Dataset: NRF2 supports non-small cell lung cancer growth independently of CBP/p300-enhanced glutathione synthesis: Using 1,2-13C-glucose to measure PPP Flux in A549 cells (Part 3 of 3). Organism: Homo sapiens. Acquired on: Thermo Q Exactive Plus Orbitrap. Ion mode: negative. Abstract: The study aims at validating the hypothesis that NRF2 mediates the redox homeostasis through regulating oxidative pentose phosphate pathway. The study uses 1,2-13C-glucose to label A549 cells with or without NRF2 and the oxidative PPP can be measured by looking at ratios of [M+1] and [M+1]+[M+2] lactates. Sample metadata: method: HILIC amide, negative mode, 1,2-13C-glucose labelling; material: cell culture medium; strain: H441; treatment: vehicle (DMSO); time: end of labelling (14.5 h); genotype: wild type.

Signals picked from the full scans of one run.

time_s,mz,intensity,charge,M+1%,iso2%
8,91.029,9.0e5,-,-,-
8,107.035,7.4e5,-,-,-
8,144.043,4.2e5,-,-,-
8,143.035,4.1e5,-,-,-
8,157.051,3.9e5,-,-,-
8,122.035,3.4e5,-,-,-
8,128.011,3.0e5,-,-,-
8,127.015,1.1e5,-,-,-
8,114.935,1.1e6,-,-,-
8,115.919,8.3e5,1,11,-
8,162.913,7.4e5,-,-,-
8,85.998,6.8e5,-,-,-
8,98.023,4.5e5,-,-,-
8,159.918,3.5e5,-,-,-
8,154.941,7.8e4,-,-,-
9,119.034,4.7e5,-,-,-
9,109.039,4.3e5,-,-,-
9,124.050,2.5e5,-,-,-
9,112.998,1.5e5,-,-,-
9,100.932,1.1e6,-,-,-
9,135.894,8.7e5,-,-,-
9,118.926,8.3e5,-,-,-
9,216.853,6.3e5,-,-,-
9,156.944,5.7e5,-,-,-
9,132.899,3.8e5,-,-,-
9,99.924,3.8e5,-,-,-
9,294.831,3.3e5,-,-,-
9,137.891,2.8e5,-,-,-
9,144.922,2.5e5,-,-,-
9,95.024,1.6e5,-,-,-
9,201.905,1.5e5,-,-,-
9,112.014,1.4e5,-,-,-
9,213.055,1.3e5,-,-,-
9,101.932,1.3e5,-,-,-
9,348.898,1.2e5,-,-,-
9,247.844,1.1e5,-,-,-
9,96.968,8.9e4,-,-,-
9,193.921,8.8e4,-,-,-
9,348.869,8.1e4,-,-,-
9,337.906,1.1e6,-,-,-
9,236.953,1.1e6,-,-,-
9,195.905,9.7e5,-,-,-
9,272.883,9.1e5,-,-,-
9,98.023,7.3e5,-,-,-
9,383.881,7.2e5,-,-,-
9,167.877,7.1e5,-,-,-
9,169.876,6.0e5,-,-,-
9,123.901,5.4e5,-,-,-
9,257.939,5.3e5,-,-,-
9,249.098,3.9e5,-,-,-
9,132.867,3.2e5,-,-,-
9,192.883,2.8e5,-,-,-
9,192.911,2.7e5,-,-,-
9,190.883,2.5e5,-,-,-
9,176.842,2.4e5,-,-,-
9,171.873,2.4e5,-,-,-
9,146.907,2.3e5,-,-,-
9,139.998,2.2e5,-,-,-
9,196.902,2.1e5,-,-,-
9,273.883,1.9e5,-,-,-
9,178.842,1.8e5,-,-,-
9,169.874,1.8e5,-,-,-
9,259.936,1.6e5,-,-,-
9,237.952,1.5e5,-,-,-
9,178.839,1.3e5,-,-,-
9,110.023,1.3e5,-,-,-
9,147.945,1.1e5,-,-,-
9,111.019,1.1e5,-,-,-
9,165.029,1.0e5,-,-,-
9,180.839,9.7e4,-,-,-
9,233.020,9.0e4,-,-,-
9,139.014,8.9e4,-,-,-
9,238.913,8.2e4,-,-,-
9,249.843,7.7e4,-,-,-
9,381.881,7.7e5,-,-,-
9,339.904,5.1e5,-,-,-
9,142.019,3.0e5,-,-,-
9,156.000,2.8e5,-,-,-
9,201.025,2.5e5,-,-,-
9,71.013,1.8e5,-,-,-
9,115.002,1.8e5,-,-,-
9,370.916,1.3e5,-,-,-
9,471.942,1.3e5,-,-,-
9,346.871,1.3e5,-,-,-
9,166.014,1.0e5,-,-,-
9,126.055,1.0e5,-,-,-
9,248.948,9.7e4,-,-,-
9,122.023,8.7e4,-,-,-
9,284.958,8.5e4,-,-,-
9,143.020,8.1e4,-,-,-
9,160.907,8.0e4,-,-,-
10,69.008,1.1e6,-,-,-
10,560.875,1.6e5,-,-,-
10,148.905,1.3e5,-,-,-
10,63.991,1.0e5,-,-,-
10,174.954,9.4e4,-,-,-
10,199.849,8.7e4,-,-,-
10,74.023,1.2e5,-,-,-
10,154.050,8.3e4,-,-,-
10,134.046,5.2e5,-,-,-
10,248.847,4.9e5,-,-,-
10,114.018,1.6e5,-,-,-
10,180.041,1.0e5,-,-,-
10,211.170,9.0e4,-,-,-
10,87.019,8.6e4,-,-,-
10,183.102,8.1e4,-,-,-
10,305.023,7.9e4,-,-,-
10,73.028,1.1e6,1,4,-
10,96.008,2.5e5,-,-,-
10,85.028,2.3e5,-,-,-
10,99.019,1.8e5,-,-,-
10,100.003,1.0e5,-,-,-
10,126.018,8.2e4,-,-,-
10,125.034,8.0e4,-,-,-
11,130.991,1.2e6,-,-,-
11,112.039,1.7e5,-,-,-
11,99.044,1.3e5,-,-,-
11,248.998,1.1e5,-,-,-
11,327.086,1.2e5,-,-,-
11,127.039,9.3e4,-,-,-
11,116.933,2.2e5,-,-,-
12,281.983,1.2e5,-,-,-
12,116.968,9.7e4,-,-,-
12,249.100,5.2e5,-,-,-
12,298.060,1.0e5,-,-,-
12,141.055,9.5e4,-,-,-
12,86.023,2.4e5,-,-,-
12,169.086,9.5e4,-,-,-
12,142.050,8.7e4,-,-,-
13,130.991,9.3e5,-,-,-
13,248.948,1.3e5,-,-,-
13,111.007,1.3e5,-,-,-
13,113.023,9.1e4,-,-,-
13,124.039,8.8e4,-,-,-
13,235.953,1.1e6,-,-,-
13,101.059,1.0e6,-,-,-
13,87.044,9.2e5,-,-,-
13,85.003,4.9e5,-,-,-
13,124.000,1.5e5,-,-,-
13,100.039,8.8e4,-,-,-
13,143.070,2.3e5,-,-,-
13,113.034,1.1e5,-,-,-
13,394.844,9.3e4,-,-,-
13,72.008,3.1e5,-,-,-
13,113.060,1.3e5,-,-,-
14,140.985,4.6e5,-,-,-
14,68.013,1.7e5,-,-,-
14,129.018,1.0e5,-,-,-
14,134.893,1.2e6,-,-,-
14,115.075,8.7e5,-,-,-
14,197.092,1.3e5,-,-,-
14,73.028,9.6e5,-,-,-
14,89.023,1.2e5,-,-,-
14,202.987,5.7e5,-,-,-
14,248.846,5.2e5,-,-,-
15,102.063,8.1e4,-,-,-
15,154.946,1.6e5,-,-,-
15,112.039,1.5e5,-,-,-
15,127.075,1.4e5,-,-,-
15,128.034,1.3e5,-,-,-
15,115.075,9.5e5,-,-,-
15,116.933,1.8e5,-,-,-
15,354.086,1.2e5,-,-,-
15,323.961,9.1e4,-,-,-
16,157.005,1.0e5,-,-,-
16,91.029,6.9e5,-,-,-
16,149.993,2.2e5,-,-,-
16,116.968,9.9e4,-,-,-
16,249.100,5.3e5,-,-,-
16,62.020,1.7e5,-,-,-
16,62.003,1.4e5,-,-,-
16,301.051,1.1e5,-,-,-
17,127.000,7.7e5,-,-,-
17,604.851,9.5e4,-,-,-
17,606.850,8.6e4,-,-,-
17,313.931,4.1e5,-,-,-
17,99.924,1.8e5,-,-,-
18,112.984,6.4e5,-,-,-
18,129.990,1.1e5,-,-,-
18,134.894,1.0e6,-,-,-
18,115.002,2.0e5,-,-,-
18,91.029,8.4e5,-,-,-
18,135.019,1.8e5,-,-,-
18,82.040,1.1e5,-,-,-
18,101.023,1.7e5,-,-,-
19,248.846,5.3e5,-,-,-
19,169.876,2.6e5,-,-,-
19,146.907,1.1e5,-,-,-
19,248.933,7.7e4,-,-,-
19,60.014,9.4e4,-,-,-
19,101.059,8.3e5,-,-,-
19,154.946,1.8e5,-,-,-
19,398.123,1.1e5,-,-,-
20,116.971,1.0e5,-,-,-
20,169.876,2.2e5,-,-,-
20,248.998,1.1e5,-,-,-
20,94.028,8.8e4,-,-,-
20,115.075,8.4e5,1,10,-
20,129.091,8.0e5,-,-,-
20,249.100,5.0e5,-,-,-
20,278.000,2.2e5,-,-,-
20,116.923,9.4e4,-,-,-
20,116.968,9.3e4,-,-,-
21,99.924,1.5e5,-,-,-
21,73.028,8.4e5,-,-,-
21,337.236,8.3e4,-,-,-
22,169.876,2.1e5,-,-,-
22,115.002,2.1e5,-,-,-
22,116.934,1.2e5,-,-,-
22,288.909,1.0e5,-,-,-
22,126.904,1.5e5,-,-,-
22,310.902,8.8e4,-,-,-
22,248.994,1.8e5,-,-,-
22,248.948,1.1e5,-,-,-
22,248.846,5.0e5,-,-,-
23,82.028,1.7e5,-,-,-
23,328.070,1.5e5,-,-,-
23,169.876,2.6e5,-,-,-
24,237.951,1.1e5,-,-,-
24,175.000,8.7e4,-,-,-
25,249.100,5.1e5,-,-,-
25,314.995,7.9e4,-,-,-
25,62.003,1.3e5,-,-,-
25,116.933,1.5e5,-,-,-
25,116.923,1.0e5,-,-,-
26,200.022,7.7e4,-,-,-
26,66.017,2.0e5,-,-,-
26,99.924,1.8e5,-,-,-
26,146.907,1.2e5,-,-,-
26,369.097,8.5e4,-,-,-
27,69.008,9.7e5,-,-,-
27,248.846,5.2e5,-,-,-
27,169.876,2.1e5,-,-,-
27,137.985,8.8e4,-,-,-
27,116.923,8.7e4,-,-,-
27,242.176,8.9e4,-,-,-
28,136.990,1.9e5,-,-,-
28,72.008,1.4e5,-,-,-
28,248.952,1.9e5,-,-,-
28,135.944,1.8e5,-,-,-
28,305.010,8.5e4,-,-,-
29,116.933,1.4e5,-,-,-
29,248.998,1.1e5,-,-,-
29,116.923,9.9e4,-,-,-
29,256.961,1.4e5,-,-,-
30,96.008,1.7e5,-,-,-
30,141.091,1.4e5,-,-,-
30,103.039,7.8e4,-,-,-
31,248.948,9.9e4,-,-,-
31,95.980,8.0e4,-,-,-
31,249.099,5.3e5,-,-,-
31,116.933,1.4e5,-,-,-
31,116.968,1.0e5,-,-,-
32,130.991,7.9e5,-,-,-
32,249.025,3.0e5,-,-,-
32,292.946,1.1e5,-,-,-
32,172.957,9.8e5,-,-,-
32,156.997,2.3e5,-,-,-
32,169.876,2.3e5,-,-,-
32,208.934,8.0e5,-,-,-
32,314.930,1.6e5,-,-,-
32,144.065,7.9e4,-,-,-
32,232.979,1.9e5,-,-,-
33,348.042,1.1e5,-,-,-
33,248.846,5.1e5,-,-,-
33,232.924,2.8e5,-,-,-
33,166.022,1.4e5,-,-,-
33,61.971,1.3e5,-,-,-
33,134.893,1.1e6,-,-,-
33,173.957,1.4e5,-,-,-
33,146.907,1.1e5,-,-,-
34,425.123,2.0e5,-,-,-
34,126.904,1.9e5,-,-,-
34,173.003,2.0e5,-,-,-
34,169.876,2.1e5,-,-,-
34,302.055,1.5e5,-,-,-
34,248.948,1.3e5,-,-,-
34,249.002,8.5e4,-,-,-
35,116.971,1.1e5,-,-,-
35,130.956,1.1e5,-,-,-
35,188.971,1.3e5,-,-,-
35,180.041,8.5e4,-,-,-
35,117.054,9.9e4,-,-,-
36,61.985,1.1e5,-,-,-
36,381.113,9.6e4,-,-,-
37,134.893,9.6e5,-,-,-
37,101.034,1.2e5,-,-,-
37,116.923,9.3e4,-,-,-
37,169.876,2.5e5,-,-,-
37,68.013,1.7e5,-,-,-
37,185.060,8.2e4,-,-,-
38,249.100,5.4e5,-,-,-
38,196.994,2.7e5,-,-,-
38,460.104,8.7e4,-,-,-
38,350.860,8.3e4,-,-,-
38,116.933,1.6e5,-,-,-
38,115.002,2.1e5,-,-,-
38,293.176,1.2e5,-,-,-
39,135.019,1.5e5,-,-,-
39,248.998,1.2e5,-,-,-
39,305.082,4.7e5,1,21,-
39,290.894,7.7e4,-,-,-
39,248.846,5.3e5,-,-,-
39,116.923,9.8e4,-,-,-
39,241.030,8.3e4,-,-,-
40,134.893,1.1e6,-,-,-
40,119.946,2.9e5,-,-,-
40,146.907,1.1e5,-,-,-
40,134.894,9.1e5,-,-,-
40,136.990,1.7e5,-,-,-
41,137.009,1.0e5,-,-,-
41,130.991,7.3e5,-,-,-
41,138.018,9.5e4,-,-,-
41,60.031,1.5e5,-,-,-
42,249.100,5.0e5,-,-,-
42,62.003,1.3e5,-,-,-
42,213.055,4.4e5,1,14,-
42,143.990,1.0e5,-,-,-
42,268.094,8.4e4,-,-,-
43,210.931,3.4e5,-,-,-
43,169.876,2.2e5,-,-,-
43,85.003,1.7e5,-,-,-
43,209.934,1.2e5,-,-,-
43,162.939,1.0e5,-,-,-
43,221.030,8.1e4,-,-,-
43,248.846,5.1e5,-,-,-
43,119.946,2.4e5,-,-,-
43,99.924,1.7e5,-,-,-
43,116.933,1.4e5,-,-,-
43,187.046,9.0e4,-,-,-
43,237.951,7.9e4,-,-,-
43,146.907,1.1e5,-,-,-
44,169.876,2.0e5,-,-,-
44,130.991,7.9e5,-,-,-
44,73.028,6.8e5,-,-,-
44,250.981,9.5e4,-,-,-
44,148.969,9.0e4,-,-,-
45,116.933,1.7e5,-,-,-
45,112.954,1.2e5,-,-,-
45,299.006,8.2e4,-,-,-
45,249.001,7.9e4,-,-,-
45,249.100,5.5e5,-,-,-
45,116.968,9.5e4,-,-,-
45,294.982,9.0e4,-,-,-
45,136.025,8.7e4,-,-,-
46,169.876,2.3e5,-,-,-
46,274.880,8.1e4,-,-,-
46,130.991,8.3e5,-,-,-
46,63.991,1.1e5,-,-,-
46,295.085,8.0e4,-,-,-
47,95.951,1.3e5,-,-,-
47,248.846,5.2e5,-,-,-
47,286.911,2.0e5,-,-,-
47,134.893,1.0e6,-,-,-
47,128.009,8.1e4,-,-,-
48,121.943,1.1e5,-,-,-
48,116.971,8.9e4,-,-,-
48,130.991,8.0e5,-,-,-
49,273.127,5.7e5,2,33,-
49,169.876,2.2e5,-,-,-
49,105.959,5.2e5,-,-,-
49,473.282,2.1e5,-,-,-
50,116.933,1.3e5,-,-,-
50,307.195,8.3e4,-,-,-
50,122.024,2.3e5,-,-,-
50,100.945,1.6e5,-,-,-
50,421.227,9.5e4,-,-,-
50,98.948,4.3e5,-,-,-
50,321.210,3.1e5,1,19,-
50,279.164,1.8e5,-,-,-
50,116.923,8.7e4,-,-,-
51,439.113,1.5e5,-,-,-
51,350.125,1.2e5,-,-,-
51,259.955,3.1e5,-,-,-
51,309.174,2.9e5,1,19,-
51,167.836,2.6e5,-,-,-
51,337.205,1.2e5,-,-,-
51,132.899,1.2e5,-,-,-
51,62.003,1.0e5,-,-,-
51,653.301,9.0e4,-,-,-
51,387.026,7.7e4,-,-,-
51,353.200,1.5e5,-,-,-
51,169.876,2.2e5,-,-,-
51,237.952,9.6e4,-,-,-
51,120.055,8.5e4,-,-,-
52,249.099,4.9e5,-,-,-
52,169.992,2.8e5,-,-,-
52,397.226,9.5e4,-,-,-
52,383.051,8.1e4,-,-,-
52,171.831,1.2e5,-,-,-
52,294.063,8.2e4,-,-,-
52,172.990,2.1e5,-,-,-
52,279.127,1.5e5,-,-,-
52,248.998,1.0e5,-,-,-
52,341.161,8.6e4,-,-,-
52,291.007,8.4e4,-,-,-
52,187.006,5.0e5,-,-,-
52,169.833,2.7e5,-,-,-
52,169.876,2.2e5,-,-,-
52,99.924,1.9e5,-,-,-
